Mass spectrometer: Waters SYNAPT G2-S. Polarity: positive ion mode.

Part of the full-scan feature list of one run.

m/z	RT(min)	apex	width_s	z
202.895	5.51	3.9e2	104	-
311.834	5.51	3.8e2	28	-
518.320	5.51	3.5e2	104	-
310.868	5.51	3.5e2	64	-
408.787	5.51	2.9e2	25	-
268.872	5.51	2.5e2	51	-
225.912	5.51	2.4e2	53	-
112.053	5.51	2.3e2	31	-
425.832	5.51	2.0e2	40	-
399.800	5.56	7.0e2	119	-
275.887	5.56	6.1e2	21	-
289.857	5.56	5.4e2	112	-
246.861	5.56	5.0e2	253	-
203.053	5.56	4.1e2	28	-
216.941	5.56	4.0e2	48	-
186.900	5.56	3.9e2	196	-
198.940	5.56	3.2e2	97	-
430.914	5.56	2.9e2	64	-
246.892	5.56	2.7e2	53	-
237.869	5.56	2.6e2	31	-
127.039	5.56	2.0e2	64	-
156.890	5.64	9.2e2	250	-
385.845	5.64	8.8e2	44	1
379.193	5.64	8.5e2	31	-
314.847	5.64	4.4e2	16	-
428.034	5.64	2.5e2	40	-
407.790	5.64	2.5e2	51	-
329.844	5.70	9.0e2	56	-
231.119	5.70	7.7e2	44	-
257.147	5.70	7.4e2	81	1
318.858	5.70	4.3e2	41	-
168.925	5.70	3.6e2	173	-
164.931	5.70	3.4e2	60	-
102.954	5.70	3.1e2	81	-
248.885	5.70	3.1e2	28	-
152.980	5.70	2.8e2	88	-
277.870	5.70	2.6e2	28	-
262.924	5.70	2.4e2	16	-
171.100	5.76	5.6e2	51	-
350.891	5.76	5.3e2	129	-
